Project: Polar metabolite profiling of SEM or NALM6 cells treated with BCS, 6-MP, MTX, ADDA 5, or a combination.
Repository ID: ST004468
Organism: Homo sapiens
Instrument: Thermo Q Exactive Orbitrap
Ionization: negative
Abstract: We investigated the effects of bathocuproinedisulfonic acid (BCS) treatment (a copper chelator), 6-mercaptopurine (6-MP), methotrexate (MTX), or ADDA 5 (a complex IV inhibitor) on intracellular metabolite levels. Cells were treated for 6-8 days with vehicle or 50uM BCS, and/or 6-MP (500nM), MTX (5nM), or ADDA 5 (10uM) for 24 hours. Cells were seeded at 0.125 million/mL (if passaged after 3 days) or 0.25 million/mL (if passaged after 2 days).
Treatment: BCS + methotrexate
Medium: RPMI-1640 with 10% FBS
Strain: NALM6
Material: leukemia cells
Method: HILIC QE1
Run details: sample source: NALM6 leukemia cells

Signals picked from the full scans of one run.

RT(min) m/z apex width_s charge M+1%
12.99 229.977 4.0e5 5 - -
12.99 295.886 3.9e5 6 1 7
12.99 364.991 3.7e5 4 - -
12.99 293.176 3.6e5 4 1 14
13.10 394.966 6.7e6 3 1 15
13.10 306.986 1.2e6 3 1 17
13.10 335.017 1.0e6 7 - -
13.10 106.996 7.1e5 10 - -
13.18 94.981 5.3e6 7 - -
13.18 129.020 1.9e6 12 - -
13.18 88.988 1.7e6 7 - -
13.18 111.009 8.3e5 8 - -
13.18 101.025 7.9e5 8 - -
13.18 99.009 6.6e5 7 - -
13.18 80.965 6.3e5 7 - -
13.18 89.025 6.1e5 7 - -
13.18 75.009 5.6e5 7 - -
13.18 88.004 5.6e5 7 - -
13.18 166.015 5.2e5 8 - -
13.18 117.019 4.9e5 7 - -
13.18 96.970 4.2e5 7 - -
13.18 87.009 4.1e5 10 - -
13.21 153.997 5.6e6 12 1 5
13.21 128.035 3.2e6 7 - -
13.21 175.025 2.8e6 12 - -
13.21 213.982 2.3e6 12 1 6
13.21 147.030 1.9e6 8 1 7
13.21 306.986 1.4e6 7 1 13
13.21 105.019 1.2e6 8 - -
13.21 138.020 1.2e6 13 1 5
13.21 127.004 1.1e6 10 1 5
13.21 115.004 8.3e5 7 - -
13.21 136.041 6.8e5 20 1 6
13.21 110.025 6.6e5 7 - -
13.21 172.958 5.8e5 12 - -
13.21 103.004 5.0e5 5 - -
13.21 129.031 4.1e5 10 - -
13.21 73.017 3.5e5 5 - -
13.23 289.021 4.0e6 5 1 12
13.23 320.063 3.7e6 5 1 12
13.23 302.052 2.0e6 5 1 13
13.23 382.966 7.6e5 12 - -
13.23 240.052 4.7e5 5 1 10
13.23 123.999 4.6e5 11 - -
13.28 257.982 7.3e5 5 1 15
13.32 289.021 2.9e6 5 1 12
13.32 320.063 2.2e6 3 - -
13.32 335.017 1.0e6 4 1 15
13.32 382.966 7.2e5 4 - -
13.32 99.009 6.8e5 7 - -
13.32 117.019 4.9e5 7 - -
13.32 366.971 4.4e5 3 - -
13.32 229.977 3.6e5 3 - -
13.34 115.004 7.3e5 7 - -
13.45 154.015 6.3e6 5 - -
13.45 306.986 1.3e6 4 - -
13.45 105.019 1.0e6 8 - -
13.45 289.021 7.2e5 5 - -
13.45 106.996 5.9e5 7 - -
13.45 257.982 3.9e5 3 - -
13.48 191.020 4.8e5 8 - -
13.48 251.016 3.8e5 4 1 7
13.53 76.988 4.2e5 7 - -
13.56 394.966 6.9e6 5 1 15
13.56 306.986 1.4e6 5 1 11
13.56 169.992 1.4e6 12 - -
13.56 335.017 9.8e5 4 1 14
13.56 319.013 9.1e5 4 - -
13.56 106.996 8.1e5 5 1 7
13.56 382.966 5.9e5 4 - -
13.56 123.999 4.8e5 8 - -
13.56 185.987 4.6e5 12 - -
13.56 347.026 4.5e5 5 1 16
13.56 155.018 3.9e5 7 - -
13.56 154.948 3.4e5 8 - -
13.58 255.233 3.4e5 5 1 20
13.64 251.016 3.7e5 9 - -
13.73 154.015 5.6e6 10 1 7
13.73 306.986 1.5e6 3 - -
13.73 335.017 1.1e6 3 - -
13.73 319.013 1.0e6 3 1 14
13.73 335.009 8.7e5 3 1 9
13.73 382.966 5.9e5 3 - -
13.73 87.009 5.1e5 13 - -
13.73 347.026 5.0e5 4 - -
13.73 229.977 3.6e5 4 - -
13.75 105.019 1.6e6 12 - -
13.78 306.986 1.5e6 3 - -
13.78 127.004 1.2e6 15 1 6
13.78 335.017 1.1e6 3 1 15
13.78 319.013 1.1e6 3 1 12
13.78 335.008 6.4e5 3 - -
13.78 382.966 5.5e5 3 - -
13.78 229.977 5.2e5 3 - -
13.78 255.233 4.1e5 3 - -
13.78 257.982 3.6e5 3 - -
13.84 101.025 1.3e6 13 - -
13.84 111.009 1.3e6 13 - -
13.84 80.965 1.1e6 13 - -
13.84 191.020 1.0e6 8 - -
13.84 88.004 9.8e5 18 - -
13.84 89.025 8.9e5 13 - -
13.84 251.016 8.1e5 3 1 9
13.84 76.970 4.5e5 11 - -
13.84 254.016 3.7e5 4 - -
13.84 95.980 3.4e5 10 - -
13.89 306.986 1.2e6 3 - -
13.95 173.105 3.1e6 25 1 6
13.95 306.986 1.5e6 6 - -
13.95 131.083 1.2e6 8 - -
13.95 335.017 1.1e6 3 1 15
13.95 183.113 5.5e5 23 - -
13.95 382.966 5.2e5 3 1 16
13.95 73.017 4.8e5 23 - -
13.97 136.041 7.1e5 8 - -
14.00 94.981 4.0e6 11 - -
14.00 105.019 2.3e6 20 - -
14.00 89.025 9.4e5 18 - -
14.00 75.009 8.3e5 15 - -
14.00 80.965 6.9e5 7 - -
14.00 251.016 5.1e5 10 - -
14.08 127.004 1.1e6 13 - -
14.08 131.083 5.9e5 8 - -
14.11 138.020 1.7e6 18 - -
14.11 73.017 1.4e6 7 - -
14.11 115.004 1.2e6 26 1 4
14.11 335.017 1.1e6 5 - -
14.11 103.004 8.3e5 8 - -
14.11 110.025 7.1e5 33 - -
14.11 229.977 6.5e5 5 - -
14.14 76.988 6.6e5 5 - -
14.14 174.017 6.1e5 8 - -
14.19 88.988 2.2e6 20 - -
14.19 117.019 9.6e5 20 - -
14.25 147.030 3.6e6 46 - -
14.25 138.020 2.8e6 8 - -
14.25 306.986 2.8e6 3 - -
14.25 105.019 2.7e6 8 - -
14.25 80.965 1.4e6 21 - -
14.25 366.971 1.3e6 18 1 12
14.25 229.977 1.3e6 8 - -
14.25 88.004 1.2e6 43 - -
14.25 89.025 1.1e6 5 - -
14.25 99.009 1.1e6 21 - -
14.25 75.009 1.1e6 13 - -
14.25 111.009 1.1e6 5 1 6
14.25 129.031 9.7e5 39 - -
14.25 382.966 8.7e5 7 - -
14.25 87.009 8.5e5 23 - -
14.25 166.015 8.4e5 10 - -
14.25 257.982 6.7e5 7 1 15
14.25 364.991 6.0e5 10 1 15
14.25 74.025 5.3e5 38 - -
14.25 86.025 4.8e5 36 - -
14.25 83.025 4.6e5 34 - -
14.25 85.004 4.6e5 25 - -
14.25 155.000 4.3e5 8 - -
14.25 275.014 3.8e5 7 1 16
14.25 442.933 3.4e5 14 1 13
14.27 251.016 6.7e5 8 - -
14.27 127.999 4.0e5 18 - -
14.27 254.016 3.6e5 5 - -
14.38 152.989 5.1e5 28 - -
14.41 138.020 2.5e6 10 - -
14.41 137.036 7.9e5 28 - -
14.41 165.041 5.8e5 21 - -
14.41 123.009 5.6e5 23 - -
14.41 127.999 5.5e5 8 - -
14.41 98.025 5.0e5 39 - -
14.41 169.008 3.9e5 28 - -
14.44 175.025 4.3e6 8 1 6
14.44 170.010 4.2e6 8 1 7
14.44 129.020 3.3e6 34 1 6
14.44 335.017 2.9e6 7 1 13
14.44 306.986 2.9e6 10 1 13
14.44 145.014 2.8e6 21 1 6
14.44 105.019 2.6e6 10 - -
14.44 229.977 2.4e6 7 1 8
14.44 185.987 2.1e6 8 1 5
14.44 88.988 1.9e6 26 - -
14.44 382.966 1.3e6 7 1 16
14.44 116.929 1.3e6 8 - -
14.44 194.906 1.2e6 8 - -
14.44 106.996 1.2e6 10 1 6
14.44 172.958 1.2e6 10 - -
14.44 136.041 1.2e6 39 - -
14.44 111.009 1.0e6 11 - -
14.44 117.019 1.0e6 30 - -
14.44 251.016 9.9e5 7 1 7
14.44 191.020 9.1e5 20 - -
14.44 293.176 6.4e5 9 1 19
14.44 96.970 6.2e5 33 - -
14.44 154.948 5.5e5 10 - -
14.44 161.009 4.9e5 33 - -
14.44 410.961 4.9e5 8 1 15
14.44 163.025 4.6e5 34 - -
14.44 254.016 4.5e5 6 - -
14.44 155.000 4.4e5 10 - -
14.44 85.030 4.1e5 34 - -
14.44 95.980 4.1e5 26 - -
14.44 100.986 3.7e5 21 - -
14.44 295.886 3.6e5 7 - -
14.47 381.971 5.1e5 7 - -
14.55 101.025 1.1e6 26 - -
14.55 89.025 1.1e6 20 - -
14.55 76.970 5.7e5 26 - -
14.55 254.016 4.5e5 4 - -
14.65 306.986 2.6e6 7 1 14
14.66 154.015 6.9e6 7 1 6
14.66 170.010 4.3e6 7 1 6
14.66 335.017 2.9e6 5 1 13
14.66 229.977 2.6e6 4 1 8
14.66 105.019 2.6e6 7 - -
14.66 381.971 2.3e6 5 - -
14.66 138.020 2.2e6 21 - -
14.66 185.987 2.1e6 7 - -
14.66 382.965 1.2e6 5 1 29
14.66 251.016 1.1e6 4 1 6
14.66 199.008 1.1e6 7 1 13
14.66 194.906 9.5e5 7 - -
14.66 410.961 8.1e5 5 1 13
14.66 257.982 6.3e5 5 - -
14.66 155.000 4.5e5 16 1 8
14.66 295.886 3.9e5 5 - -
14.66 166.999 3.8e5 7 - -
14.66 254.016 3.5e5 5 - -
14.77 381.971 2.0e6 5 1 8
14.77 335.017 1.5e6 5 1 13
14.77 73.017 7.8e5 5 - -
14.77 103.004 6.5e5 11 - -
14.77 390.032 5.1e5 4 1 14
14.77 382.964 5.0e5 5 - -
14.77 257.982 4.7e5 5 1 16
14.82 229.977 1.1e6 8 - -
14.85 105.019 2.5e6 7 - -
14.85 117.019 9.4e5 10 - -
14.85 111.009 8.8e5 8 - -
14.85 99.009 8.3e5 10 - -
14.85 174.017 4.1e5 20 - -
14.88 381.971 2.7e6 3 1 5
14.88 306.986 2.4e6 3 - -
14.88 88.988 1.8e6 13 - -
14.88 101.025 1.0e6 13 - -
14.88 136.041 9.8e5 15 - -
14.88 390.032 5.6e5 3 - -
14.90 191.020 1.1e6 38 - -
14.90 251.016 8.7e5 7 - -
14.90 254.016 5.3e5 7 - -
14.90 215.003 5.2e5 31 - -
14.96 105.019 2.7e6 7 - -
14.98 85.005 3.9e5 26 - -
15.01 138.020 2.3e6 15 - -
15.01 168.984 6.5e5 20 - -
15.04 378.989 5.6e6 16 1 16
15.04 123.999 9.4e5 43 - -
15.04 199.008 6.5e5 28 - -
15.04 427.959 3.7e5 17 - -
15.04 138.986 3.6e5 20 - -
15.04 254.016 3.4e5 26 - -
15.07 105.019 2.9e6 7 - -
15.07 129.020 2.9e6 23 - -
15.07 117.019 9.9e5 95 - -
15.07 291.009 5.4e5 17 - -
15.07 244.008 3.9e5 8 1 18
15.09 147.030 3.3e6 83 - -
15.09 88.988 2.0e6 29 - -
15.09 80.965 1.5e6 39 - -
15.09 99.009 1.1e6 21 - -
15.09 88.004 1.1e6 39 - -
15.09 89.025 1.0e6 43 - -
15.12 212.974 3.9e5 18 - -
15.15 155.001 6.7e5 21 - -
15.15 167.976 3.7e5 16 - -
15.15 110.991 3.6e5 20 - -
15.17 322.981 8.8e5 17 - -
15.17 307.990 3.4e5 21 - -
15.17 366.971 1.9e6 20 - -
15.17 335.008 6.6e5 15 - -
15.17 432.942 4.8e5 15 - -
15.17 152.989 4.3e5 29 - -
15.19 426.955 1.9e6 17 - -
15.19 382.965 8.5e5 18 - -
15.20 105.019 2.4e6 8 - -
15.20 257.982 6.3e5 18 - -
15.23 283.265 3.7e5 36 - -
15.37 105.019 2.5e6 33 - -
15.47 88.988 1.7e6 7 - -
15.53 103.004 3.8e5 8 - -
15.56 254.016 3.8e5 3 - -
15.61 306.986 2.6e6 39 - -
15.64 138.020 1.9e6 44 - -
15.64 88.988 1.6e6 34 - -
15.80 363.978 3.8e6 19 1 15
15.80 389.476 1.5e6 26 2 36
15.83 779.960 9.9e5 26 1 35
15.91 335.017 2.2e6 39 - -
15.91 382.966 8.4e5 39 1 18
15.97 105.019 2.3e6 11 - -
16.02 94.993 4.4e5 33 - -
16.18 116.929 1.5e6 39 - -
16.24 129.020 2.2e6 64 - -
16.24 88.004 8.3e5 10 - -
16.40 116.929 1.3e6 13 - -
16.54 88.988 1.4e6 20 - -
16.54 401.960 8.4e5 18 1 18
16.54 117.019 8.1e5 33 - -
16.54 425.972 6.5e5 18 - -
16.54 158.976 4.1e5 18 - -
16.73 105.019 2.2e6 57 - -
16.73 123.999 7.9e5 33 - -
16.81 116.929 1.5e6 52 - -
16.84 88.988 1.2e6 13 - -
16.87 80.965 8.6e5 46 - -
16.92 138.020 1.4e6 15 - -
17.39 105.019 2.0e6 7 - -
